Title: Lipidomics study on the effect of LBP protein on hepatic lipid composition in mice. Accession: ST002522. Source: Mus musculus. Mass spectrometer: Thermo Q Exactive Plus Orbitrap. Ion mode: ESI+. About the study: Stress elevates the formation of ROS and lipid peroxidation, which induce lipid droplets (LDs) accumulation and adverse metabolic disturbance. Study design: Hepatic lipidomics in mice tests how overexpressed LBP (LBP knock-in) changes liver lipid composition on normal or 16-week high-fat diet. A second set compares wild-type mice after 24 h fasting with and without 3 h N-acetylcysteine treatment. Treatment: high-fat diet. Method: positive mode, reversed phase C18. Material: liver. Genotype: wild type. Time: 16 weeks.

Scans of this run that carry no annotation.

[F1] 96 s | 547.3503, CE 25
m/z 162.956=152; 184.074=999; 185.078=511; 186.079=623; 187.082=112; 362.279=174; 547.346=105

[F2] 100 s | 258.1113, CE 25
m/z 104.108=999; 184.074=51; 258.112=378

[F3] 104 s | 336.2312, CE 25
m/z 90.931=940; 110.932=897; 176.188=999

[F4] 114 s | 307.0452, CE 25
m/z 90.978=103; 110.924=97; 147.989=105; 151.077=92; 175.002=804; 175.022=222; 213.072=93; 229.270=152; 289.181=198; 289.214=136; 307.044=999

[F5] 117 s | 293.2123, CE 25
m/z 79.055=80; 81.071=117; 93.071=111; 95.086=145; 107.086=72; 109.102=107; 119.086=107; 123.081=75; 123.117=75; 133.102=128; 135.117=113; 149.097=123; 163.112=92; 193.159=84; 247.206=203; 257.191=168; 275.202=810; 293.210=999

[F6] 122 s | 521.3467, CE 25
m/z 86.097=48; 104.108=303; 105.111=81; 184.074=999; 185.078=232; 462.259=143; 503.335=48; 521.343=226

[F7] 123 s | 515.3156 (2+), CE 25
m/z 86.097=60; 104.108=999; 313.275=76; 478.331=174; 485.778=159; 515.315=590; 534.287=48; 926.526=86

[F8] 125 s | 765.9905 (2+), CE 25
m/z 86.097=66; 104.108=945; 184.074=52; 301.558=68; 459.250=711; 518.324=999; 1013.655=76

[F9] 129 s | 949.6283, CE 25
m/z 104.108=687; 184.074=463; 459.250=41; 478.331=150; 496.342=999

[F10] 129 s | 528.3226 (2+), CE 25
m/z 86.097=89; 104.108=999; 240.101=51; 339.293=74; 387.289=296; 478.329=107; 481.821=59; 498.787=135; 504.345=55; 528.322=582; 548.402=42; 952.524=78

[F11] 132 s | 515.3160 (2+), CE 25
m/z 86.097=69; 90.294=42; 90.467=41; 104.108=999; 110.930=48; 211.604=53; 226.725=134; 301.531=76; 301.565=70; 313.275=70; 359.384=49; 406.567=50; 454.182=104; 478.332=170; 485.779=110; 515.318=474; 926.516=92

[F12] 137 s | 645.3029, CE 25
m/z 286.991=397; 465.237=999; 645.300=369

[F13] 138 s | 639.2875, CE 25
m/z 184.074=256; 185.077=45; 230.934=25; 316.995=32; 339.296=26; 373.022=38; 391.035=35; 459.223=46; 477.230=207; 495.238=47; 578.165=54; 639.286=999

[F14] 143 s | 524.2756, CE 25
m/z 104.108=255; 105.111=73; 167.980=194; 184.074=398; 185.078=126; 186.080=107; 463.222=999; 481.234=83; 506.352=51; 524.273=704

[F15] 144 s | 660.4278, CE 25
m/z 184.074=999; 524.276=59; 660.429=167

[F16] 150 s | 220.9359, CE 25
m/z 90.978=999

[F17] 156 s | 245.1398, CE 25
m/z 81.071=161; 83.087=199; 91.055=154; 97.102=378; 107.086=186; 109.102=132; 113.965=159; 121.102=181; 125.097=732; 133.102=200; 147.118=200; 161.133=211; 175.149=199; 189.113=931; 226.837=300; 227.130=153; 227.184=150; 245.139=999

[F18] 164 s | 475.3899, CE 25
m/z 194.116=999

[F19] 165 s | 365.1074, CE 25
m/z 203.051=22; 234.928=30; 280.692=22; 337.224=36; 365.105=999

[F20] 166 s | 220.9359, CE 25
m/z 90.978=999

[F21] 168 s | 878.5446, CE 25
m/z 86.097=58; 104.108=42; 184.074=999; 577.520=47; 578.524=93; 604.539=45; 718.430=82

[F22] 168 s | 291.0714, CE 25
m/z 90.977=43; 159.028=999; 165.091=40; 227.136=46; 227.160=42; 245.189=47; 273.185=96; 291.072=149

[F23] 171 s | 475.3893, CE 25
m/z 194.116=999

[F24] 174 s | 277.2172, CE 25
m/z 81.071=78; 93.071=70; 95.087=114; 107.087=62; 109.102=70; 119.086=113; 121.102=101; 133.102=145; 135.118=108; 147.118=83; 149.133=77; 165.092=115; 175.149=64; 231.212=258; 241.197=93; 249.222=148; 259.208=145; 277.217=999

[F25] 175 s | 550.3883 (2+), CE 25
m/z 104.108=627; 184.074=999; 532.378=161; 550.388=743

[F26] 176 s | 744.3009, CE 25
m/z 104.108=107; 227.049=66; 262.083=42; 465.237=394; 487.282=57; 527.208=365; 546.361=45; 595.195=999; 630.306=78; 641.184=87

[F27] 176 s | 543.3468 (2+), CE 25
m/z 86.097=51; 104.108=999; 301.527=48; 301.563=45; 506.364=144; 513.811=155; 543.347=533; 562.319=50; 982.585=70

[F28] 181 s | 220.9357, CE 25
m/z 90.978=999; 93.071=43; 161.133=46; 175.113=44; 203.108=54

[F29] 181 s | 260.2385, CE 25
m/z 129.938=13; 179.108=13; 195.959=16; 197.117=15; 230.855=17; 233.111=12; 236.951=22; 260.238=999

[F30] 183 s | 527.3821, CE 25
m/z 104.108=251; 105.111=109; 167.981=211; 184.074=214; 185.077=146; 186.079=164; 342.311=49; 465.239=105; 466.241=999; 509.374=88; 527.383=292

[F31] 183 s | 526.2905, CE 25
m/z 104.108=369; 105.111=124; 167.980=220; 184.074=405; 185.078=156; 186.079=112; 465.237=999; 483.247=50; 508.370=101; 526.290=813

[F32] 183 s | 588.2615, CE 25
m/z 468.217=120; 527.208=999; 542.255=116; 568.237=55

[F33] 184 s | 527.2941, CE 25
m/z 104.108=161; 105.111=59; 167.980=195; 184.075=150; 185.077=77; 186.078=84; 465.239=115; 466.241=999; 484.250=57; 509.371=51; 527.294=816

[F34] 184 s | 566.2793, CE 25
m/z 425.329=67; 459.219=114; 464.245=55; 477.231=999; 495.240=99; 507.256=53; 518.258=72; 519.278=41; 520.273=575; 561.299=49

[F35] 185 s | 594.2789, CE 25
m/z 167.981=98; 184.074=49; 465.237=466; 526.290=999

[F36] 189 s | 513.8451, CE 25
m/z 139.121=454; 190.836=438; 227.262=931; 227.284=673; 426.801=999

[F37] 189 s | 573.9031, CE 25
m/z 82.113=432; 104.107=506; 115.849=474; 227.003=999; 239.094=436; 472.241=926; 490.250=517; 530.244=860; 537.641=460

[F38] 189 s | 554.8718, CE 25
m/z 75.641=361; 78.663=333; 81.789=329; 172.717=432; 227.197=999; 301.543=708; 355.070=625

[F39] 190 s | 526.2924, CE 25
m/z 104.108=111; 167.980=223; 184.074=129; 185.077=48; 465.237=999; 483.248=58; 526.292=838

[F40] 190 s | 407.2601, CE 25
m/z 320.228=50; 338.238=350; 366.233=999; 384.243=49; 407.260=49

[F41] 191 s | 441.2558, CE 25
m/z 158.964=157; 197.186=131; 206.826=119; 253.110=112; 315.063=112; 339.222=408; 353.202=156; 354.211=913; 373.217=165; 382.205=999; 395.247=176; 413.261=136

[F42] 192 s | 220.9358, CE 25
m/z 90.978=999

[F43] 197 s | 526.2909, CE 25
m/z 89.061=48; 104.108=143; 105.111=66; 133.087=49; 167.980=215; 184.074=142; 185.078=56; 186.080=54; 327.203=60; 341.307=103; 465.238=999; 465.312=44; 483.249=58; 526.292=787

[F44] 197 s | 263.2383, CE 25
m/z 81.071=216; 83.086=82; 93.071=100; 95.087=276; 97.102=82; 109.102=176; 119.087=88; 121.102=144; 123.118=126; 133.102=110; 135.118=163; 147.117=116; 149.134=96; 189.165=97; 217.197=83; 245.156=111; 245.228=446; 263.236=999

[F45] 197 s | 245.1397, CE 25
m/z 83.087=199; 95.087=143; 97.102=377; 101.061=121; 107.087=149; 111.081=161; 113.964=120; 125.097=852; 139.076=102; 143.072=105; 147.118=109; 161.133=135; 171.103=133; 175.098=113; 189.113=999; 227.128=201; 230.047=121; 245.138=934

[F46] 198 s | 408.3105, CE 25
m/z 81.020=651; 89.061=112; 89.094=97; 90.977=159; 94.027=178; 178.121=151; 192.135=123; 195.124=215; 204.931=113; 206.152=148; 220.935=177; 221.175=226; 227.896=226; 236.162=171; 250.179=999; 266.172=387; 339.243=242; 367.237=819

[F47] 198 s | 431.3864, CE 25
m/z 81.985=491; 95.086=999; 173.133=676; 226.953=640; 228.198=963; 294.879=880; 372.177=783; 397.150=480

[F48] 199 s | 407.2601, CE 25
m/z 228.103=58; 320.227=101; 338.238=400; 366.233=999; 407.258=74

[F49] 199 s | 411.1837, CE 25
m/z 90.978=77; 95.087=87; 98.917=65; 99.045=65; 108.054=67; 203.076=70; 264.767=80; 308.837=67; 343.197=97; 411.184=999

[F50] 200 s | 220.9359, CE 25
m/z 90.978=999; 203.108=45

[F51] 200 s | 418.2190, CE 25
m/z 79.059=333; 100.881=285; 239.038=574; 304.264=442; 338.238=413; 349.923=324; 358.163=456; 359.168=999

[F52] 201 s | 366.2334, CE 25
m/z 320.228=166; 338.238=999; 356.248=50; 361.254=43; 366.233=838

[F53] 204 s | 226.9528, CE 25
m/z 90.978=999; 97.102=41; 107.086=44; 121.102=46; 125.097=85; 158.965=128; 186.058=53; 189.113=67; 191.108=93; 209.118=46; 210.186=132

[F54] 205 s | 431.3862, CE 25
m/z 90.978=557; 110.915=354; 158.965=360; 164.921=481; 177.024=299; 225.091=284; 226.951=342; 230.852=381; 241.201=278; 294.879=999

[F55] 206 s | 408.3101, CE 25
m/z 81.019=566; 90.977=926; 94.027=585; 110.935=279; 166.048=302; 195.123=722; 250.179=999; 251.250=372; 266.171=330; 285.768=385; 339.241=603; 367.236=985

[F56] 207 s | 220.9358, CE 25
m/z 90.978=999

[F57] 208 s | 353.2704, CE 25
m/z 81.071=282; 90.978=146; 95.087=267; 109.103=205; 121.102=171; 123.118=193; 135.117=250; 217.083=160; 279.234=281; 311.228=160; 340.653=146; 341.193=147; 353.274=999

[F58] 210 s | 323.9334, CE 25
m/z 90.978=776; 217.924=859; 282.907=999

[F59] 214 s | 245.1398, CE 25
m/z 81.071=128; 83.086=166; 93.071=107; 97.102=373; 107.086=169; 111.081=142; 113.964=112; 125.097=691; 143.107=97; 147.118=93; 153.092=89; 171.102=100; 175.097=90; 189.113=999; 227.030=256; 227.128=182; 227.183=95; 245.138=960

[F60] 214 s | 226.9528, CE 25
m/z 90.978=999; 107.086=41; 121.102=40; 125.097=71; 158.965=139; 186.059=67; 189.113=57; 191.107=91; 209.117=42; 210.186=75
